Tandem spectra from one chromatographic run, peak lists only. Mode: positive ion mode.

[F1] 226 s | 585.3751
Dominant (over 20%): [585.3776]
Intermediate (5 to 20%): [102.0915 121.0514 122.0576 124.1123 132.0361 189.0867 217.1208 227.1422 275.1385 291.7034 470.2939 475.7205 582.9342]

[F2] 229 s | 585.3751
Dominant (over 20%): [560.2936 585.3755]
Intermediate (5 to 20%): [72.9369 107.0863 123.1154 200.0900 283.2820 424.2247 473.4048 503.9581 523.7465 524.3058 568.3128 582.2728]

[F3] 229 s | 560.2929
Dominant (over 20%): [86.0961 217.1168 217.1351 231.0973 314.1704 314.1828 498.1804]
Intermediate (5 to 20%): [98.0004 164.8435 213.1980 217.1460 245.9896 265.1559 344.1812]

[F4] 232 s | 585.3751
Dominant (over 20%): [385.2680 585.3746]
Intermediate (5 to 20%): [53.9197 53.9248 58.0382 84.0454 102.0934 284.1884 302.1535 523.2259 538.1267]
Minor (up to 5%): [104.0296 378.0411 385.3146]

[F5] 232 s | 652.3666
Dominant (over 20%): [70.0667 314.1767 321.1901 418.1942 427.2513 488.2827 585.3745 585.6004 634.3486 635.3403 635.3537 652.3654]
Intermediate (5 to 20%): [314.1946 321.2071]

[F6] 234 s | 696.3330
Dominant (over 20%): [244.1280 504.2468 674.3539 696.3348]
Intermediate (5 to 20%): [149.9103 407.1909 431.2307 613.2382 669.8193 679.2982]
Minor (up to 5%): [215.9272 244.1412 261.1174 687.0665]

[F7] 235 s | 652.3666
Dominant (over 20%): [176.0849 314.1681 339.2016 634.3181 652.3621]
Intermediate (5 to 20%): [167.1211 309.7702 314.1948 314.2059 322.1739 406.2311 616.3088 634.9926 647.1880]

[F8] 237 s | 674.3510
Dominant (over 20%): [121.0512 244.1296 369.3492 407.2406 488.2703 504.2437 512.2498 627.3745 630.3246 652.3708 674.3496]
Intermediate (5 to 20%): [189.0884 632.3379 643.0350]

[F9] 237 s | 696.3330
Dominant (over 20%): [250.1130 504.2502 504.8082 635.7514 674.3125 674.3544 675.3657 696.3348]
Intermediate (5 to 20%): [244.1329 297.1557 490.2730 504.2727 659.2723 674.2418]

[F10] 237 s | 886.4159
Dominant (over 20%): [666.7924 886.4092]
Intermediate (5 to 20%): [208.7783 437.2378 653.3211 670.3407 687.3337 696.1248 696.3370 696.3549 696.3782 697.3341 701.6061 825.3753]

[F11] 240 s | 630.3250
Dominant (over 20%): [244.1301 507.2099 525.2664 630.3250]
Intermediate (5 to 20%): [234.1353 423.2381 490.2790 507.2291 511.2875 525.2352 526.2700 535.2278 547.2518 597.2884]

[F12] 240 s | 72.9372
Dominant (over 20%): [50.8241 53.5439 56.1744]

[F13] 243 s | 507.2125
Dominant (over 20%): [61.9105 189.9935 190.0071 220.1996 233.0943 233.1120 240.1880 240.2254 247.1296 321.0691 346.2156 376.1191 432.8405 504.2238]

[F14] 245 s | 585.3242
Dominant (over 20%): [90.9469 116.0619 121.0510 256.1963 283.1641 328.2232 339.2043 344.1823 473.4002 585.3247]
Intermediate (5 to 20%): [344.1993 486.2585 566.2951 566.6087]

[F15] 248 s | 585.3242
Dominant (over 20%): [344.1835 585.3223]
Intermediate (5 to 20%): [86.0981 215.1399 242.1519 272.1584 312.1187 344.2055 344.2163 385.2467 407.2345 483.2590 553.3333 581.6434]

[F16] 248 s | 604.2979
Dominant (over 20%): [360.1942 489.2377 604.2979]
Intermediate (5 to 20%): [169.1335 229.1138 233.1246 234.1317 261.1270 326.1719 360.2104 441.2347 441.2514 489.2680 489.2834]

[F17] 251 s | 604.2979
Dominant (over 20%): [136.0771 326.1753 440.2504 441.2350 489.2378 553.3295 553.3552 568.2888 604.2961]
Intermediate (5 to 20%): [66.8886 244.1303 467.1728 521.9587 553.3739]

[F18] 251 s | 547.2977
Dominant (over 20%): [182.2143 194.1167 196.1336 261.1227 261.1332 463.2553 475.2323 475.2572 493.2639 529.2824]
Intermediate (5 to 20%): [385.2359 489.2356 493.3024 517.1918]

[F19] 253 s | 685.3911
Dominant (over 20%): [328.2260 513.2865 685.3904]
Intermediate (5 to 20%): [116.0713 259.1395 263.1374 421.6645 475.2456 516.5205 547.3027 569.2759 601.8172 609.9550 622.2933]

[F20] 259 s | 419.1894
Dominant (over 20%): [75.9250 137.9883 182.0974 203.0192 236.7753 245.1266 263.1423 360.1934 397.2050 419.1914]

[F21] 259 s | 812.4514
Dominant (over 20%): [72.0817 72.0877 73.0662 317.2941 318.1750 419.1793 528.3106 549.6338 579.9348 682.1368 700.2740 733.3364 749.6688 812.4465]

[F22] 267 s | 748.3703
Dominant (over 20%): [748.3720]
Intermediate (5 to 20%): [122.0598 207.1015 217.1314 244.1648 360.1967 372.1789 413.6900 426.7060 462.2402 472.2369 503.2698 576.2894 686.5900]

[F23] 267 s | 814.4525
Dominant (over 20%): [244.1271 263.1428 487.2899 529.3006 580.3168 748.3669 748.3848 748.4106 748.8992 760.4156]
Intermediate (5 to 20%): [244.1436 517.3094 553.3222 553.3516]

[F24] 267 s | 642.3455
Dominant (over 20%): [297.1917 297.2036 314.1109 455.7249 472.2434 472.2568 517.2979 553.3235 561.2807 598.3256 642.3461]
Intermediate (5 to 20%): [189.8090 239.8381 428.8436]

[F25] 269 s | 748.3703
Dominant (over 20%): [121.0507 127.0842 163.0751 211.1426 247.1961 473.3972 511.6966 585.3186 595.8160 611.2999 641.2695 725.0175 741.8628 748.3647]

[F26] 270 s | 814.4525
Dominant (over 20%): [357.2055 394.6702 441.2643 487.2925 544.2803 730.4158 742.4128 760.4201 760.4532 796.4455 796.4661 814.4580]
Intermediate (5 to 20%): [730.6292 742.4573]

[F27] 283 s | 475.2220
Dominant (over 20%): [80.9064 92.8621 223.2299 229.1553]
Intermediate (5 to 20%): [57.0297 80.9116 80.9180 92.8721 154.1755 205.0389 229.1705 229.7623 296.0455 319.2395]

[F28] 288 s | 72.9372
Dominant (over 20%): [63.4903 70.0655]
Intermediate (5 to 20%): [63.5032 70.0882]

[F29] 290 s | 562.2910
Dominant (over 20%): [229.1546]
Intermediate (5 to 20%): [84.0438 157.0965 203.1009 229.1665 229.1866 230.1580 316.1320 326.2064 342.1842 360.1942 451.1246 534.7441 562.2938]

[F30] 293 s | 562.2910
Dominant (over 20%): [70.0657 70.0801]
Intermediate (5 to 20%): [70.0886 91.0686 130.0837 230.1159 261.2777 261.2885 360.1963 425.2742 473.3995]
Minor (up to 5%): [70.1014 473.4178 545.2349]

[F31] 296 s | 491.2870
Dominant (over 20%): [68.9360 117.0016 132.1077 141.0512 217.1359 229.1551 344.1796 344.1997]
Intermediate (5 to 20%): [117.0116 132.1233 207.1044 229.1854 273.1075 344.2166]

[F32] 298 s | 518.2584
Dominant (over 20%): [419.1934 518.2599]
Intermediate (5 to 20%): [266.1137 301.1193 301.1347 305.1214 351.2059 379.1919 419.2067]
Minor (up to 5%): [141.0760 194.8121 301.1500 305.1539 437.3875]

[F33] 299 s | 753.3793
Dominant (over 20%): [154.1212 355.1602 454.2226 472.2402 507.2602 636.3012 735.3599 753.3750]
Intermediate (5 to 20%): [440.2624 440.5007 507.2760 518.2573 636.3331 638.8523]

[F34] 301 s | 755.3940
Dominant (over 20%): [229.1526 440.2518 527.2402 588.3082 755.3906]
Intermediate (5 to 20%): [167.0822 184.1090 212.1019 218.0425 263.1391 440.2335 495.8973 518.2459 607.2695]

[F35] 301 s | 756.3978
Dominant (over 20%): [70.0652 176.0065 440.2500 477.7303 756.3959]
Intermediate (5 to 20%): [56.8960 70.0804 316.1454 316.1662 440.2961 440.3165 527.2344 554.3489 659.2355]

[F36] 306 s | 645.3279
Dominant (over 20%): [217.1377 263.1363 645.3266]
Intermediate (5 to 20%): [90.9477 165.0543 174.1841 361.1929 391.0759 425.2218 447.2365 453.2094 524.2739 608.3834 627.3284]

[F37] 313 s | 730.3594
Dominant (over 20%): [730.3589]
Minor (up to 5%): [70.0666 121.0524 121.0650 156.0006 381.3467 437.1977 469.3560 602.2520 615.3429 631.7907 646.7754 683.9484 722.4456]

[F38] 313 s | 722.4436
Dominant (over 20%): [244.1236 283.1739 283.2026 339.0963 440.2516 479.3292 479.3540 655.8071 722.4431]
Intermediate (5 to 20%): [96.9373 249.2832 451.1316 488.2844 573.7910]

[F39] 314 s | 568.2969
Dominant (over 20%): [70.0662 72.0817 244.1360 338.1358 387.9723 409.2112 479.3195 568.2966]
Intermediate (5 to 20%): [72.0903 244.1519 338.3060 387.9959 409.2265 479.3341]

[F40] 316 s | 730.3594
Dominant (over 20%): [439.2941 440.2944 730.3611]
Intermediate (5 to 20%): [129.0765 217.1273 247.1471 468.2851 556.3421 590.3097 603.4156 609.3361 613.3275 677.9900 713.3466]

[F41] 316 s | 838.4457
Dominant (over 20%): [838.4490]
Intermediate (5 to 20%): [53.9525 337.2253 541.3332 594.2748 594.3300 595.3407 609.3336 682.3474 730.3661 820.8848 834.3828]
Minor (up to 5%): [389.7609 762.1370]

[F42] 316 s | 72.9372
Dominant (over 20%): [51.8813 51.8897 62.4356 62.4407 62.4473]
Intermediate (5 to 20%): [51.8952 51.9026 62.4525 66.8398]

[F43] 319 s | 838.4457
Dominant (over 20%): [70.0649 365.2220 439.5293 675.9370 838.4469]
Intermediate (5 to 20%): [177.8717 365.2737 426.7058 560.0748 578.8343 603.9127 634.2228 675.9691 692.0768]

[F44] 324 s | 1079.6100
Dominant (over 20%): [344.1859 659.3358 733.3859 758.0539 852.4647 865.1924 890.0562 922.0059 923.0145 1000.8393 1018.0269 1044.3458 1079.6077]
Intermediate (5 to 20%): [911.8734]

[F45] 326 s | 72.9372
Dominant (over 20%): [50.5602 50.5677 54.4942 65.4115]

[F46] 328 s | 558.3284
Dominant (over 20%): [70.0652 263.1388 360.1933 558.3317]
Intermediate (5 to 20%): [73.9448 99.9469 106.9410 135.0422 144.0988 230.1157 288.1074 360.2151 490.4234 524.2571]

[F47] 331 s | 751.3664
Dominant (over 20%): [751.3669]
Intermediate (5 to 20%): [263.1378 489.2353 558.3285]
Minor (up to 5%): [342.1767 354.1782 360.1927 360.2098 576.1316 590.3369 649.1960 659.3411 682.3493 729.1315]

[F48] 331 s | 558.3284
Dominant (over 20%): [70.0647 360.1947 360.2086]
Intermediate (5 to 20%): [154.0927 263.1388 342.1833 360.0819 360.2302 360.7204 392.1833 489.2282 489.2448 490.2387 512.2991]

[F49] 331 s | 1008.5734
Dominant (over 20%): [360.1966 779.4622 1008.5709]
Intermediate (5 to 20%): [360.2100 360.2263 459.2643 751.3753 751.3922 779.4895]
Minor (up to 5%): [142.8685 360.2724 371.6539 581.3342 842.8844]

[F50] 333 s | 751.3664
Dominant (over 20%): [751.3658]
Intermediate (5 to 20%): [88.9312 90.9486 111.9104 194.1210 473.4037 477.5618 485.2430 552.2668 559.3329 562.3076 627.3590 653.3461 685.3957]

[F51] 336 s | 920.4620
Dominant (over 20%): [265.0289 334.3129 473.2737 473.2835 473.4036 559.2698 623.3583 627.3511 636.3293 672.3287 710.6127 902.4427 902.4634 920.4621]

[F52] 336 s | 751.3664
Dominant (over 20%): [304.1871 489.2355 561.3359 588.3035 588.3317 751.3649]
Intermediate (5 to 20%): [135.1238 159.1016 234.0169 489.2491 509.1214 561.3858 707.9000]

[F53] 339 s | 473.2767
Dominant (over 20%): [91.9469 97.9524 191.1055 207.1009 209.0624 229.1544 229.1761 235.8149 259.1640 328.1432 369.1978 376.2206 473.2762]
Intermediate (5 to 20%): [447.2123]

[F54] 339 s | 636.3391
Dominant (over 20%): [233.1279 233.1406 261.1245 262.1767 376.1785 376.1996 473.2758 474.4031 474.4250 493.2744 636.3481]
Intermediate (5 to 20%): [262.1869 376.2151 461.1885]

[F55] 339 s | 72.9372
Dominant (over 20%): [55.0545]
Intermediate (5 to 20%): [55.0761 55.0830]
Minor (up to 5%): [55.0942]

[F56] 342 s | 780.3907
Dominant (over 20%): [588.3045 758.4108 780.3881]
Intermediate (5 to 20%): [344.1807 588.3301 588.3516 740.3896 751.1924 758.4706 758.7947]
Minor (up to 5%): [123.1559 409.2216 545.2905 588.4012]

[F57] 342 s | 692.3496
Dominant (over 20%): [164.8051 233.0851 608.3056 638.3172 638.3629]
Intermediate (5 to 20%): [299.1381 368.3765 376.2204 446.1950 577.2981 656.8590 674.3290 674.3456 692.3569]

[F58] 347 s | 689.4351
Dominant (over 20%): [530.2975 531.3019 689.4329]
Intermediate (5 to 20%): [223.1541 229.1551 461.2867 473.3981 474.4029 488.2690 552.2725 584.2126 585.2147 627.3062 684.0801]

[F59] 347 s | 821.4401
Dominant (over 20%): [146.8344 385.2374 437.2032 607.3128 607.3334 689.4368 689.4636 690.4415 749.0988 751.3605 762.6070 776.6447 785.0881 821.4453]

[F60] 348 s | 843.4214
Dominant (over 20%): [108.8538 109.1348 215.0627 385.2488 550.3011 607.3066 689.4294 741.1988 803.3708 821.4060 821.4589 843.4137 843.4330]
Intermediate (5 to 20%): [729.6202]

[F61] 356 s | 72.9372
Dominant (over 20%): [50.9782 50.9828 53.9455 68.3248]

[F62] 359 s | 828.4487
Dominant (over 20%): [99.9478 191.2186 235.1388 473.3998 518.6113 578.2542 588.3116 612.6091 687.8304 688.3438 736.4286 745.1443 765.2812 828.4458]

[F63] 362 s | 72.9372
Dominant (over 20%): [60.9876 60.9938]
Intermediate (5 to 20%): [63.1031]

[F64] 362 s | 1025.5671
Dominant (over 20%): [56.8976 265.0390 265.0554 789.6908 838.2069 848.7371 910.4893 910.5515 922.0104 923.0129 926.0305 930.5079 934.4250 1025.5713]

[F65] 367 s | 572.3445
Dominant (over 20%): [93.9554 109.0643 121.0519 149.0223 169.1337 184.1675 197.1284 217.0455 244.1345 367.7970 473.2756 473.3978 514.3185 572.3494]

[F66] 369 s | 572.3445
Dominant (over 20%): [108.9422 247.1568 319.7606 356.2909 376.2200 385.2783 390.7375 429.2427 473.2768 473.3931 499.2888 545.2891 563.6963 572.3404]

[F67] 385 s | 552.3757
Dominant (over 20%): [72.9380 321.3188 338.3330 366.7281 383.7208 405.2113 418.6776 419.2639 458.7886 473.2763 473.4021 474.7408 490.4260 552.3721]

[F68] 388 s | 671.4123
Dominant (over 20%): [78.9955 120.0815 178.8705 356.1823 473.2771 473.3970 474.2761 491.6934 581.6923 591.7134 614.2605 671.4154]
Intermediate (5 to 20%): [257.2427 383.3704]

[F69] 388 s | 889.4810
Dominant (over 20%): [217.1335 473.2794 615.4167 627.3495 659.5233 690.8541 710.0252 800.0609 868.9339 889.4811]
Intermediate (5 to 20%): [129.8606 286.1755 872.0021 872.2534]

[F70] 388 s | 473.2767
Dominant (over 20%): [69.0707 98.0594 207.1015 207.1186 217.1355 376.2176 383.2321 398.3833 431.3921 473.2738]
Intermediate (5 to 20%): [98.0653 207.1313 383.2566 431.4187]

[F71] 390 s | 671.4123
Dominant (over 20%): [55.0181 75.9446 78.9971 104.9469 191.1421 264.1438 338.3455 473.2775 474.3997 585.3669 656.8135 658.7137 669.7389 671.4144]

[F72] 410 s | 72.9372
Dominant (over 20%): [55.2615 57.7420 61.9500 61.9571 61.9625 62.8145 69.2823]

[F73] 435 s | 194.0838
Dominant (over 20%): [54.0471 91.0418 194.0849]
Intermediate (5 to 20%): [63.0231 63.0325 91.0516 91.0976]
Minor (up to 5%): [54.0611 54.9036 63.0384 64.0307 70.0139 74.0858 91.0681]

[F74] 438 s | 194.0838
Dominant (over 20%): [91.0406 135.0441 167.0723 167.0866 194.0836]
Intermediate (5 to 20%): [80.0264 90.0860 91.0496 95.0493 163.0502 163.0661 167.0976]
Minor (up to 5%): [126.8282 135.0611]

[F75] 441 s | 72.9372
Dominant (over 20%): [50.2757 50.2842 54.3831 55.0765 64.6061 67.4038 67.4089 71.1740]

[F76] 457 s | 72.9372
Dominant (over 20%): [56.9481 58.9321 68.6127 72.9368]

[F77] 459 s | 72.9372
Dominant (over 20%): [67.1440 71.0862]

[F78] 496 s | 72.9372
Dominant (over 20%): [54.6825 59.5511 64.4244 67.0586 68.2850 68.2904]
Intermediate (5 to 20%): [62.8876 67.5448 68.2980]

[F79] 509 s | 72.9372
Dominant (over 20%): [53.5406 53.5487 53.5543 54.5111 61.2671 61.8823 64.8052 66.9483 70.1405 70.1454]

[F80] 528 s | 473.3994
Dominant (over 20%): [73.9459 83.9291 90.9468 93.0701 121.0499 141.1147 161.1332 207.1014 295.2256 324.3255 373.7385 375.2167 427.3308 473.4032]

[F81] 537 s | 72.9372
Dominant (over 20%): [69.9906]

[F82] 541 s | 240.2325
Dominant (over 20%): [240.2329]
Intermediate (5 to 20%): [77.9382 95.0875 99.9475 121.0508 136.1131 207.1049 217.1432]

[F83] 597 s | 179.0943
Dominant (over 20%): [134.0594 134.0740 150.0555]
Intermediate (5 to 20%): [67.9560 67.9621 106.0634 118.9611 128.8406 132.1731 134.0388 134.0858 151.0651 167.8056 170.7872]

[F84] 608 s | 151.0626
Dominant (over 20%): [54.9574 61.9984 62.0033 106.0625 134.0603]
Intermediate (5 to 20%): [86.0639 91.0049 128.0919 134.0818]

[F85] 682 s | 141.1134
Dominant (over 20%): [68.0472 68.9308 79.9680 83.9742 90.8610 100.9939 112.1058 113.9813 122.0596 132.9311 141.1115]

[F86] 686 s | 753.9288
Dominant (over 20%): [268.2644 398.2924 554.7943 753.9248]
Intermediate (5 to 20%): [70.0658 412.2249 517.2533 555.2894 555.3100 589.3521 596.8849 620.3121 663.3826 744.9146]

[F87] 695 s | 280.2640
Dominant (over 20%): [63.0296 72.0880 75.9452 121.0480 121.1033 127.9652 137.0946 153.1028 156.8575 233.8866 280.2656]
Intermediate (5 to 20%): [55.0425 194.1185 269.2670]

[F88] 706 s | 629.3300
Dominant (over 20%): [75.0452 88.9331 251.2364 313.1474 313.2733 393.3019 415.3187 473.3987 508.8958 517.3338 563.7933 563.8127 616.9729 629.3307]

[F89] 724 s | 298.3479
Dominant (over 20%): [298.3494]
Intermediate (5 to 20%): [58.0641 62.8879 75.9437 78.8714 99.9494 109.1005 121.0494 194.1185 194.9930 244.9064 245.1889 293.1790 296.2554]

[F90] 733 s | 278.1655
Dominant (over 20%): [121.0499 121.0640 278.1663]
Intermediate (5 to 20%): [97.1001 108.0878 131.0599 134.0591 153.0913 194.1156 195.0910 211.2093 222.1091 231.1423 263.2316]

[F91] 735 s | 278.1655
Dominant (over 20%): [117.0707 121.0495 145.0624 153.0939 201.8649 217.7967 221.1168 235.1692 243.8799 249.1864 250.1264 268.8914 275.9252 278.1667]

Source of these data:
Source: Bacillus subtilis
Mass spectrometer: 6545 Q-TOF LC/MS
Preparation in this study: Culture extracts analysed by LC-MS/MS on an Agilent 6545 Q-TOF.
Study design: Bacillus subtilis 3610 was grown with or without the tetrazolium salt TTC, which induces antimicrobial activity against Ralstonia solanacearum. Extracts were profiled by LC-MS and molecular networking to find induced metabolites.
Run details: strain: NCIB 3610
Title: Bacillus subtilis 3610 TTC induction preliminary results v1
MassIVE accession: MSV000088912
